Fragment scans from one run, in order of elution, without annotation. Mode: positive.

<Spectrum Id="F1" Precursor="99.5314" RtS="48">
<mz>79.0207 88.0232 97.0284</mz>
<ab>1000 568 684</ab>
</Spectrum>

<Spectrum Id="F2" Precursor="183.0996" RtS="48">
<mz>106.9661 113.9542 124.9725 133.9812 141.9577 142.9618 142.9800 159.9686 161.0566 163.9671 171.9630 172.9695 177.9812 183.0984</mz>
<ab>48 40 80 57 85 57 44 338 43 76 47 75 87 1000</ab>
</Spectrum>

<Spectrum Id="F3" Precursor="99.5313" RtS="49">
<mz>77.9986 79.0180 87.0018 88.0227 88.0968 97.0295</mz>
<ab>115 337 176 1000 17 257</ab>
</Spectrum>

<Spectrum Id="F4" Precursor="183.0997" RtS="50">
<mz>97.9689 124.9748 131.9724 133.9781 141.9589 142.9810 148.1070 148.9791 154.9574 159.9701 166.0954 172.9688 177.9805 183.0983</mz>
<ab>22 25 53 40 67 53 23 25 51 236 23 60 49 1000</ab>
</Spectrum>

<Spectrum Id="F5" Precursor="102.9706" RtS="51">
<mz>84.9601 88.0218 88.9432 102.9700</mz>
<ab>1000 121 29 457</ab>
</Spectrum>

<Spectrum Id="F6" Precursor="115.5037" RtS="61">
<mz>106.4992 106.6317 106.7884 115.5056</mz>
<ab>1000 211 97 1000</ab>
</Spectrum>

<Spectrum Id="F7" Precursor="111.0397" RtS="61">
<mz>74.9735 79.0173 87.0031 88.0241 91.0247 97.0263</mz>
<ab>568 1000 460 484 441 587</ab>
</Spectrum>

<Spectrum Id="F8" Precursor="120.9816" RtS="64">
<mz>84.9588 88.0234 102.9693 103.0061 103.9746 104.0071 120.9804</mz>
<ab>1000 20 492 24 36 24 519</ab>
</Spectrum>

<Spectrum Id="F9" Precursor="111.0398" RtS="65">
<mz>74.9760 79.0193 88.0227 96.0107</mz>
<ab>673 976 1000 341</ab>
</Spectrum>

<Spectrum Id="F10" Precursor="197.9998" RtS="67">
<mz>140.9576 152.9496 174.9816 178.9774 179.7861 179.9928</mz>
<ab>202 231 1000 209 58 139</ab>
</Spectrum>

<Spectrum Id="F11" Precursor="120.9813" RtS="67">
<mz>84.9597 86.9915 102.0143 102.9697 120.9812</mz>
<ab>1000 48 70 500 751</ab>
</Spectrum>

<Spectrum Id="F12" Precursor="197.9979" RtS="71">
<mz>92.9618 123.0417 125.0021 141.0559 142.9573 163.0745 168.9306 174.9821 176.9751 178.9846 181.0851 192.9814 193.9637 194.1051</mz>
<ab>218 275 334 260 188 266 230 1000 284 182 248 684 90 51</ab>
</Spectrum>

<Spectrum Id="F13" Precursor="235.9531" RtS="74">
<mz>133.0879 182.9352 198.9613 199.9346 205.9365 207.0189 207.0531 214.9354 216.9430 216.9678 219.0194 223.9426 234.0644 235.9520</mz>
<ab>563 594 656 734 195 766 992 485 813 492 453 813 688 1000</ab>
</Spectrum>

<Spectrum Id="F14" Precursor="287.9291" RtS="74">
<mz>164.9797 188.8791 232.8886 238.9270 239.9406 260.9223 261.0641 261.9098 266.9456 271.0389 277.0222 277.9078 284.9184 286.1313</mz>
<ab>593 600 486 707 500 1000 721 821 407 571 350 686 557 521</ab>
</Spectrum>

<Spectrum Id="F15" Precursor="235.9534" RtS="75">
<mz>162.0079 171.0291 180.9257 189.0476 198.9299 199.9318 200.9371 207.0548 207.0970 209.0647 216.9440 218.9353 219.0096 219.0430</mz>
<ab>206 253 385 202 1000 284 591 354 113 358 514 70 66 226</ab>
</Spectrum>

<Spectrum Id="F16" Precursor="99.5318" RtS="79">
<mz>79.0169 88.0232 97.0278</mz>
<ab>601 1000 491</ab>
</Spectrum>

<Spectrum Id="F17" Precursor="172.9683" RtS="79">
<mz>84.9595 102.9698 112.9779 127.0520 131.9715 138.9668 148.9746 149.0313 162.0095 163.9773 172.9707</mz>
<ab>954 431 414 621 236 391 339 408 460 667 1000</ab>
</Spectrum>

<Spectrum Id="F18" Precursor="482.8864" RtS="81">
<mz>174.9829 314.8532 356.8010 375.8236 387.1212 408.8103 412.8535 425.1120 428.8439 446.8648 454.8163 462.8328 464.8836 482.8807</mz>
<ab>380 705 542 506 377 497 386 422 935 763 373 344 1000 851</ab>
</Spectrum>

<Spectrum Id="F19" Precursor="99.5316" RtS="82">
<mz>79.0154 80.0147 88.0237 97.0292</mz>
<ab>367 201 1000 155</ab>
</Spectrum>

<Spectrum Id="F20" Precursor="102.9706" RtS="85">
<mz>84.9601 85.9856 88.0242 97.0789 102.9681</mz>
<ab>1000 444 440 100 672</ab>
</Spectrum>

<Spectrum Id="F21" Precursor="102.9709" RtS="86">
<mz>84.9599 88.0240 97.0294 98.0252 102.9698</mz>
<ab>1000 117 136 25 205</ab>
</Spectrum>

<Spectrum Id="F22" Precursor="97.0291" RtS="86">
<mz>77.9706 79.0029</mz>
<ab>217 1000</ab>
</Spectrum>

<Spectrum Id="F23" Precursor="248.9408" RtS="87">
<mz>155.9189 176.8932 178.9611 188.0636 194.9142 203.9076 214.0185 214.9145 224.9244 230.9335 232.1341 232.9459 234.9459 248.9387</mz>
<ab>579 571 549 586 654 1000 519 571 534 729 534 910 819 564</ab>
</Spectrum>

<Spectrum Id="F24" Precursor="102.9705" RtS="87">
<mz>79.0207 84.9594 88.0249 97.0305 100.0248 102.9679</mz>
<ab>27 1000 351 172 193 366</ab>
</Spectrum>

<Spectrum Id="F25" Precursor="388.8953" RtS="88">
<mz>192.0831 256.8378 256.8809 274.8956 281.9071 314.8529 316.8509 336.8696 352.8720 354.8949 355.8271 368.8772 370.8936 371.8848</mz>
<ab>318 308 296 308 393 340 648 455 1000 259 283 290 657 299</ab>
</Spectrum>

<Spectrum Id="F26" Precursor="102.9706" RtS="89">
<mz>84.9601 88.0247 94.9891 100.0313 102.9724</mz>
<ab>1000 84 18 84 72</ab>
</Spectrum>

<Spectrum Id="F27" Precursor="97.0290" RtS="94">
<mz>78.9968</mz>
<ab>1000</ab>
</Spectrum>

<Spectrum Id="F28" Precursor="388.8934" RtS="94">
<mz>233.9075 292.9194 314.8546 316.8476 318.8543 332.8582 334.8568 336.8751 337.8778 354.8888 368.8773 370.8792 372.9422 388.8954</mz>
<ab>217 213 227 594 358 252 375 279 229 271 240 302 213 1000</ab>
</Spectrum>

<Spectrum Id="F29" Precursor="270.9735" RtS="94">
<mz>198.9304 216.9444 221.9296 225.9013 226.9733 234.9535 235.9515 239.9346 244.9561 249.0065 249.0643 252.9605 253.9607 270.9733</mz>
<ab>279 625 279 178 178 1000 190 211 192 176 178 749 441 292</ab>
</Spectrum>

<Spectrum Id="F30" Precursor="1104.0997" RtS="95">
<mz>84.0721 181.0628 181.0845 183.0995 184.1016 780.2604 810.6145 906.9216 943.9955 944.0774 944.9893 946.5856 1031.2207 1091.5107</mz>
<ab>31 22 142 1000 112 19 59 53 83 35 108 26 23 32</ab>
</Spectrum>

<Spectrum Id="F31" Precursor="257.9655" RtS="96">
<mz>99.9989 103.0783 176.9213 187.0306 191.9401 192.0681 196.9106 231.0837 232.9034 239.9400 250.0618 252.9590</mz>
<ab>883 656 102 344 719 516 859 648 266 750 578 1000</ab>
</Spectrum>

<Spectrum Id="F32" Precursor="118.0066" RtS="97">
<mz>99.0054 114.5264 115.5024</mz>
<ab>765 1000 985</ab>
</Spectrum>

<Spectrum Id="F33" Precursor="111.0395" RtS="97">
<mz>87.0082 88.0230 96.0110 97.0250 100.0327</mz>
<ab>1000 769 821 410 627</ab>
</Spectrum>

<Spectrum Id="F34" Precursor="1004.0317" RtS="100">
<mz>226.1255 517.2821 631.3875 655.7222 700.2285 733.9081 752.1534 791.6396 847.9390 943.9058 943.9943 944.3189 944.9873 948.6513</mz>
<ab>76 80 77 129 106 92 73 106 100 82 1000 76 301 86</ab>
</Spectrum>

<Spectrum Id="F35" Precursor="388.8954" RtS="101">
<mz>236.8643 294.7469 306.9011 310.9187 316.8543 334.8727 343.8770 350.3076 353.8643 359.8757 360.3795 370.8745 372.9073 388.8929</mz>
<ab>316 322 284 276 406 376 335 324 286 357 281 535 600 1000</ab>
</Spectrum>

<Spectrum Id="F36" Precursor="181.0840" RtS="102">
<mz>88.9337 99.9378 125.9829 127.1116 131.9722 140.0464 141.9592 152.9536 159.0227 159.9670 164.9701 166.9882 170.0752 181.0874</mz>
<ab>198 133 127 159 145 217 216 118 152 622 122 140 212 1000</ab>
</Spectrum>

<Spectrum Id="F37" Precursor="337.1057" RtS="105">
<mz>140.9555 234.8622 246.8745 277.1761 298.8608 299.8947 300.8961 301.3573 308.9042 320.8970 330.8844 331.2117 334.8440 337.1049</mz>
<ab>258 157 157 230 162 253 277 187 164 160 204 164 155 1000</ab>
</Spectrum>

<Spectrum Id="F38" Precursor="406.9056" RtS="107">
<mz>223.9273 233.9469 241.9487 242.9417 256.8837 287.0819 293.8873 316.8466 327.8616 350.8795 368.8780 370.8770 371.8459 388.8852</mz>
<ab>384 521 541 387 343 343 356 390 370 390 1000 476 332 904</ab>
</Spectrum>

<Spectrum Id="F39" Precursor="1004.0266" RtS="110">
<mz>236.0621 464.9614 657.9215 664.6865 748.1418 758.1133 784.4136 789.9888 843.6002 908.6331 922.0283 922.7882 943.9942 944.9932</mz>
<ab>103 75 149 161 143 159 79 85 159 74 96 110 1000 304</ab>
</Spectrum>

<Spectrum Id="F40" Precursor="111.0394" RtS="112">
<mz>74.9750 79.0165 88.0232 100.0354</mz>
<ab>270 319 666 1000</ab>
</Spectrum>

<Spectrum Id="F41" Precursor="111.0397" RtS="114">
<mz>79.0188 87.0052 88.0234 90.0628 97.0281 98.8761 99.0157</mz>
<ab>1000 526 769 53 474 125 482</ab>
</Spectrum>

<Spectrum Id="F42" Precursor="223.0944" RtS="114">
<mz>146.9340 155.0406 164.9276 166.9297 167.8038 173.9296 183.1039 186.9554 193.9451 204.0003 207.0953 212.9415 214.9428 223.0961</mz>
<ab>170 182 175 175 47 156 200 86 109 111 91 170 191 1000</ab>
</Spectrum>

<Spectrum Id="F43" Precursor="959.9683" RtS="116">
<mz>202.9282 234.9478 322.8853 519.4177 570.0084 819.1005 837.3637 858.1517 878.9199 900.0704 957.9877 959.9659</mz>
<ab>17 17 86 18 156 32 106 56 99 88 37 1000</ab>
</Spectrum>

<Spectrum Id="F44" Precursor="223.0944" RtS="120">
<mz>159.9678 172.9696 185.0760 195.1159 223.0951</mz>
<ab>97 122 45 67 1000</ab>
</Spectrum>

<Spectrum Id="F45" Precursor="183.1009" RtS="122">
<mz>88.9572 96.9946 124.9732 142.9853 154.0463 159.9684 160.0561 160.9720 162.0075 166.0570 166.9627 174.9917 177.9787 183.0992</mz>
<ab>110 181 137 148 121 639 108 193 258 116 126 231 179 1000</ab>
</Spectrum>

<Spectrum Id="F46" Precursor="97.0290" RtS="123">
<mz>78.9968 88.0240</mz>
<ab>1000 773</ab>
</Spectrum>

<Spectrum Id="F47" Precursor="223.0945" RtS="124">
<mz>139.0467 151.9307 159.9688 160.9922 165.0189 173.8945 177.9783 178.9973 181.9734 183.0318 185.0944 200.9459 204.9773 223.0932</mz>
<ab>79 128 96 78 111 116 90 72 103 111 76 82 73 1000</ab>
</Spectrum>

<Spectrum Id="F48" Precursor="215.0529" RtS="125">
<mz>123.0444 139.0399 151.0409 161.0527 181.0898 183.0249 189.0364 192.0394 194.9081 194.9940 195.1101 197.0072 202.9536 209.0134</mz>
<ab>800 1000 658 684 561 994 684 768 465 716 484 529 652 613</ab>
</Spectrum>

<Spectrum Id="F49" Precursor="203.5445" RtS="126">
<mz>150.0474 160.9905 176.9875 181.0586 184.9696 185.1178 185.9748 186.9355 186.9666 192.0377 193.0665 193.9109 197.0122 201.9423</mz>
<ab>110 79 68 115 1000 104 166 135 91 120 67 122 91 99</ab>
</Spectrum>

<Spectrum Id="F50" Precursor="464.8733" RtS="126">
<mz>314.8599 350.8788 368.9046 374.8255 375.0404 375.8288 386.9088 392.8299 410.8415 415.8239 428.8455 446.8559 447.8577 464.8773</mz>
<ab>447 569 387 513 296 300 396 813 578 289 344 1000 780 889</ab>
</Spectrum>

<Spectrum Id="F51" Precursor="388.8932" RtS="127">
<mz>195.9134 274.9028 290.8972 306.9158 310.9175 334.8591 352.8007 352.8692 354.8917 359.8714 368.8600 370.8861 371.8853 388.8941</mz>
<ab>208 244 257 201 386 321 202 222 271 278 258 248 321 1000</ab>
</Spectrum>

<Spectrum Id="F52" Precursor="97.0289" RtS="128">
<mz>78.9982</mz>
<ab>1000</ab>
</Spectrum>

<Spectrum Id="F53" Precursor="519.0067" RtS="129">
<mz>320.9028 383.8251 395.4818 422.7899 431.1128 432.1133 480.4770 497.8451 498.4930 499.5002 507.5033 509.3127 510.0045 517.1405</mz>
<ab>177 174 556 143 174 226 247 208 507 210 1000 219 192 154</ab>
</Spectrum>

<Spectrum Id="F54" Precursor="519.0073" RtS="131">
<mz>170.0542 227.9335 292.9804 342.9865 386.4753 403.8090 437.7845 451.9492 456.7877 498.4911 500.9544 507.4997 508.0037 511.9136</mz>
<ab>234 234 234 251 276 295 315 231 234 1000 259 763 343 332</ab>
</Spectrum>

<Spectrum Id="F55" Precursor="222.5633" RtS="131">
<mz>144.9895 149.0014 152.9473 170.0550 177.0060 184.9470 195.0617 201.0462 202.1511 209.9593 211.0576 212.9309 221.0309 221.0522</mz>
<ab>508 677 566 559 485 1000 824 412 566 780 713 596 691 552</ab>
</Spectrum>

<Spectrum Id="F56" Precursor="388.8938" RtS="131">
<mz>203.9192 256.8888 282.9169 292.8998 299.9032 310.9140 334.8682 351.8726 352.8792 354.8868 370.8585 372.8937 379.9024 388.8908</mz>
<ab>262 358 332 346 459 267 298 324 336 349 260 329 274 1000</ab>
</Spectrum>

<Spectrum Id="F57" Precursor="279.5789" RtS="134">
<mz>161.0168 185.0765 202.0362 207.0569 219.0601 230.9290 233.0682 248.9393 259.0682 260.9190 268.0700 269.0661 269.9180 277.0811</mz>
<ab>453 925 424 439 568 1000 417 662 748 471 964 414 683 558</ab>
</Spectrum>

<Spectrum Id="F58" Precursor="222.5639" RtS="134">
<mz>97.0641 136.9914 163.9597 166.9296 172.9683 183.0663 184.9452 204.0505 205.9410 212.0552</mz>
<ab>806 702 709 1000 782 411 395 226 967 847</ab>
</Spectrum>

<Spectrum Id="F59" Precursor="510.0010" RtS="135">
<mz>246.9165 371.3050 386.9914 395.4854 404.4933 414.7745 419.8754 446.8502 490.8107 498.4926 499.0022 507.5077 507.9933 508.4975</mz>
<ab>194 201 187 218 189 192 182 230 201 344 297 1000 340 292</ab>
</Spectrum>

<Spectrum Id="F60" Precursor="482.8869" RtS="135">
<mz>123.0440 194.0634 271.9262 332.8644 348.9640 388.8589 428.8500 430.8586 431.8541 435.8431 446.8551 462.8525 464.8676 482.8835</mz>
<ab>319 242 244 343 232 306 437 397 262 267 654 286 1000 558</ab>
</Spectrum>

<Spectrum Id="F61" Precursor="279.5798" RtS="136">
<mz>110.9780 169.0467 178.0599 183.0650 185.0786 194.9060 232.0651 237.0270 243.0322 248.9411 259.0659 263.0321 268.0732 277.0806</mz>
<ab>151 159 192 314 766 201 190 146 162 167 613 247 1000 533</ab>
</Spectrum>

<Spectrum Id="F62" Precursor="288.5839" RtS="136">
<mz>152.9854 167.0311 174.0855 184.0680 185.0801 185.9033 187.0392 193.9479 223.0498 259.0720 268.0688 269.9208 270.8909 277.0668</mz>
<ab>340 325 310 310 807 313 702 383 361 1000 497 587 352 443</ab>
</Spectrum>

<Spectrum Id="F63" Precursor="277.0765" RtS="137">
<mz>177.9136 185.0823 194.9066 212.9185 228.9232 230.9363 234.9495 236.9498 248.9420 250.9377 259.0677 266.9463 268.0681 277.0802</mz>
<ab>228 395 340 300 222 401 1000 337 243 233 276 315 730 586</ab>
</Spectrum>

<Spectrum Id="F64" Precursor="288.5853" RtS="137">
<mz>169.0543 185.0109 185.0449 185.0807 188.9060 193.9469 211.9463 232.0657 236.9017 259.0653 264.9109 267.0428 268.0640 277.0742</mz>
<ab>466 581 621 772 444 574 408 614 574 466 563 361 1000 769</ab>
</Spectrum>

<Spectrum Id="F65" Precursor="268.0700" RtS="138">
<mz>143.0193 176.9858 185.8997 211.0558 212.9200 214.9137 219.0301 246.0414 247.0156 248.9458 249.1114 250.9312 253.0687 268.0718</mz>
<ab>354 447 624 619 478 363 535 513 336 730 434 810 522 1000</ab>
</Spectrum>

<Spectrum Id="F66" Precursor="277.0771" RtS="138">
<mz>183.9020 184.0738 185.0817 203.0226 216.9706 220.1933 231.0986 232.0596 248.9416 259.0463 266.9464 268.0683 269.9308 270.0872</mz>
<ab>227 220 252 231 227 284 245 522 1000 277 240 567 474 240</ab>
</Spectrum>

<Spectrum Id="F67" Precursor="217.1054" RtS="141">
<mz>99.0423 143.9857 156.0520 157.0844 158.0971 174.0289 174.9652 195.0212 198.9555 199.9583 201.0045 207.9320 215.2484 217.1044</mz>
<ab>80 47 92 69 78 95 54 76 117 65 68 92 52 1000</ab>
</Spectrum>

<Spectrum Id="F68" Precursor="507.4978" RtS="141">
<mz>308.9221 314.9550 358.9057 368.8911 369.8884 383.9604 387.4247 395.4762 421.2902 421.8474 474.9594 480.3096 498.4923 507.5000</mz>
<ab>211 244 218 222 198 264 253 281 213 268 242 218 488 1000</ab>
</Spectrum>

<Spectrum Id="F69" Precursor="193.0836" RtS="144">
<mz>135.1607 138.9471 138.9892 139.0688 147.9894 156.9576 156.9763 161.9572 174.9827 175.0356 176.9802 177.9818 180.1353 193.0840</mz>
<ab>41 92 157 33 113 67 182 139 1000 146 290 110 130 529</ab>
</Spectrum>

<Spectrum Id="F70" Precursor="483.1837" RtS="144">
<mz>275.0701 292.9245 301.9047 350.8739 366.8777 386.8948 410.8427 422.4922 428.8499 446.8712 464.8718 464.9095 466.5222 483.1794</mz>
<ab>78 73 71 117 94 92 149 71 101 176 214 98 81 1000</ab>
</Spectrum>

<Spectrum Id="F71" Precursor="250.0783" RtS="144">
<mz>107.0516 115.0429 124.9904 163.0394 184.0584 209.9483 214.9167 215.1303 219.0156 224.0651 232.9278 234.9501 239.9366 250.0778</mz>
<ab>108 198 63 70 88 108 176 65 63 71 135 85 146 1000</ab>
</Spectrum>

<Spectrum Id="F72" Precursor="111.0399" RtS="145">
<mz>74.9768 79.0166 88.0262 90.9126 91.0269 97.0285 99.0162 100.0295 101.8751 106.0146</mz>
<ab>516 918 911 105 500 791 1000 112 182 407</ab>
</Spectrum>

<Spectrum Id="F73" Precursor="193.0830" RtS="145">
<mz>107.0685 116.0575 118.0027 156.9630 158.9703 169.0414 169.0894 169.9548 174.9830 175.0251 175.9740 176.9816 191.0337 193.0829</mz>
<ab>131 128 117 205 443 132 117 106 834 131 227 1000 120 849</ab>
</Spectrum>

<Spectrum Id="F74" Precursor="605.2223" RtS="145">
<mz>165.0298 165.0556 298.8512 309.0746 344.3838 348.8875 388.8757 435.7929 446.8785 455.8031 484.9659 588.9149 603.6667 605.2250</mz>
<ab>82 107 124 79 84 97 90 77 83 77 109 80 115 1000</ab>
</Spectrum>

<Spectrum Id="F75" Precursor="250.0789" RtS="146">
<mz>98.9782 107.0497 175.1042 184.0589 185.0428 193.0562 199.1028 209.9515 218.0740 219.0146 232.9241 237.0259 241.9381 250.0788</mz>
<ab>55 163 51 162 188 182 50 94 55 64 172 107 68 1000</ab>
</Spectrum>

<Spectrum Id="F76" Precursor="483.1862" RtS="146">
<mz>197.9149 310.9152 324.9029 332.8593 368.8775 374.8323 375.8301 392.8471 410.8432 428.8508 446.8633 447.1511 464.8793 483.1828</mz>
<ab>82 98 101 191 89 117 89 115 96 151 168 84 349 1000</ab>
</Spectrum>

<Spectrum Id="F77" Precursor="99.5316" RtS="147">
<mz>79.0187 80.9919 88.0238 97.0268 98.0268</mz>
<ab>479 189 1000 833 215</ab>
</Spectrum>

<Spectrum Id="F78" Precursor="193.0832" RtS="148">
<mz>122.1112 147.1337 157.0191 158.9727 158.9962 170.9615 172.0556 174.0615 174.9759 176.9819 177.0224 182.0772 193.0831</mz>
<ab>177 35 167 187 152 230 331 177 525 731 230 128 1000</ab>
</Spectrum>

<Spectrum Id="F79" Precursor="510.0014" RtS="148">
<mz>95.0117 134.9872 226.1469 239.8948 297.3679 324.1815 369.1263 375.4601 458.3291 459.9937 462.9824 498.4937 499.0000 508.0003</mz>
<ab>305 377 302 355 330 293 305 402 433 290 312 1000 343 548</ab>
</Spectrum>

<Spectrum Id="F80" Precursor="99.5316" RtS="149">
<mz>79.0183 88.0225 97.0277</mz>
<ab>165 1000 614</ab>
</Spectrum>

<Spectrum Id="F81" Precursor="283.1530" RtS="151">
<mz>154.9555 156.0120 184.9840 194.9048 201.1845 204.9409 223.0871 230.9377 248.9384 251.9093 270.9260 281.1405 281.1728 283.1516</mz>
<ab>81 87 67 64 60 65 148 81 100 86 60 205 88 1000</ab>
</Spectrum>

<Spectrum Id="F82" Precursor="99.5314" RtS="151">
<mz>79.0197 88.0247 89.0259 97.0114 97.0282</mz>
<ab>493 937 596 377 1000</ab>
</Spectrum>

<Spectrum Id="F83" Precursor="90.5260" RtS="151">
<mz>88.0227</mz>
<ab>1000</ab>
</Spectrum>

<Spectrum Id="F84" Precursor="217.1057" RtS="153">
<mz>124.8724 160.9874 170.9560 173.9660 183.0313 186.9315 193.0073 199.1965 204.0280 211.0121 212.9200 217.1034</mz>
<ab>43 157 152 145 40 157 145 100 43 138 183 1000</ab>
</Spectrum>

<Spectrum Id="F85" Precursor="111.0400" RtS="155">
<mz>87.0050 88.0239 90.1252 97.0126 97.0281 100.9918</mz>
<ab>695 844 262 815 1000 752</ab>
</Spectrum>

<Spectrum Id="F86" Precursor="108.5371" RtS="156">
<mz>88.5225 89.5064 89.9558 98.5134</mz>
<ab>253 167 165 1000</ab>
</Spectrum>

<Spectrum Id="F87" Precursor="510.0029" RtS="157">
<mz>95.0189 248.9285 303.2727 395.8894 405.9715 451.4859 492.5187 492.8271 498.4997 498.9888 499.1069 499.1347 507.4925 508.1646</mz>
<ab>168 139 198 141 174 193 191 135 424 145 139 144 1000 141</ab>
</Spectrum>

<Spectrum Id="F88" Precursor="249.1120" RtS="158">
<mz>134.0307 187.0768 194.9078 195.0341 203.9154 207.0518 213.8954 214.0075 221.9215 229.9994 232.9201 232.9320 235.0715 238.9190</mz>
<ab>473 516 1000 537 510 452 442 558 437 458 426 452 521 573</ab>
</Spectrum>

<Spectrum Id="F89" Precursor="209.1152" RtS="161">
<mz>84.9594 111.0532 155.9216 156.9340 162.0111 168.1452 170.9659 171.9964 173.9580 178.0704 191.9400 193.1334 202.9821 209.1161</mz>
<ab>46 65 118 79 59 49 59 56 42 33 35 42 45 1000</ab>
</Spectrum>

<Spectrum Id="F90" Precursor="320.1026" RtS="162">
<mz>98.9723 158.9968 167.0687 177.0066 189.0891 231.1043 235.9953 248.9435 249.1139 253.0510 254.9222 265.0343 271.0598 320.1014</mz>
<ab>104 127 313 215 93 89 107 149 247 90 95 120 111 1000</ab>
</Spectrum>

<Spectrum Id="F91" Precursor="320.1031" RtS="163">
<mz>98.9768 116.9917 139.0247 158.9962 159.0770 167.0704 174.9690 177.0117 189.0870 195.0260 241.9419 249.1140 271.0533 320.1027</mz>
<ab>257 220 155 302 186 417 172 191 240 225 168 821 209 1000</ab>
</Spectrum>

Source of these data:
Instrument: maXis
Run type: blank
Method: C18 reverse phase, ESI positive, maXis
Project: Shiseido skin samples
Keywords: skin, beauty products
Accession: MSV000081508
